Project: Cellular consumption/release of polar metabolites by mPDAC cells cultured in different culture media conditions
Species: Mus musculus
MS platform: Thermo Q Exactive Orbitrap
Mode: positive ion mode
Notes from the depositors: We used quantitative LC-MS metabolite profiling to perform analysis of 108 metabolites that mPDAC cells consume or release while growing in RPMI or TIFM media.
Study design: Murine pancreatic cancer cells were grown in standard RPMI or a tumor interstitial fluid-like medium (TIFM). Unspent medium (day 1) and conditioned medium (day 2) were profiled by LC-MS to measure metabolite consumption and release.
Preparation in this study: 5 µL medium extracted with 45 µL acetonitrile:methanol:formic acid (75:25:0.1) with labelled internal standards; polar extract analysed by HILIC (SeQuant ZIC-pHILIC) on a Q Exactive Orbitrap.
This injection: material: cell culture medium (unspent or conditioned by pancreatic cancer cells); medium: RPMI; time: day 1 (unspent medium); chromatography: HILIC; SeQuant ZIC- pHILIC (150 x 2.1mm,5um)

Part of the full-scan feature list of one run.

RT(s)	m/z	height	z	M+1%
325	200.129	6.6e4	-	-
325	828.733	6.3e4	-	-
325	312.403	5.9e4	-	-
325	130.864	5.5e4	-	-
325	146.713	5.3e4	-	-
325	205.904	5.2e4	-	-
325	116.001	4.9e4	-	-
325	114.092	4.7e4	-	-
325	152.033	4.6e4	-	-
325	98.002	4.5e4	-	-
325	90.042	4.1e4	-	-
327	144.081	3.7e5	-	-
327	377.175	3.4e5	1	27
327	103.054	3.3e5	-	-
327	277.166	3.0e5	-	-
327	503.422	2.6e5	1	36
327	77.039	2.0e5	-	-
327	638.205	1.6e5	-	-
327	91.054	1.5e5	-	-
327	171.077	1.2e5	-	-
327	865.320	1.1e5	-	-
327	171.139	9.3e4	-	-
327	111.056	7.9e4	-	-
327	138.066	7.4e4	-	-
327	161.108	7.3e4	-	-
327	188.445	7.1e4	-	-
327	548.299	7.0e4	-	-
327	354.190	6.8e4	-	-
327	332.150	6.8e4	-	-
327	221.041	6.7e4	-	-
327	133.073	6.6e4	-	-
327	204.107	6.5e4	-	-
327	212.150	6.4e4	-	-
327	88.810	5.8e4	-	-
327	74.233	5.7e4	-	-
327	278.212	5.2e4	-	-
327	104.427	5.1e4	-	-
327	74.852	5.1e4	-	-
327	121.251	5.1e4	-	-
327	86.420	4.3e4	-	-
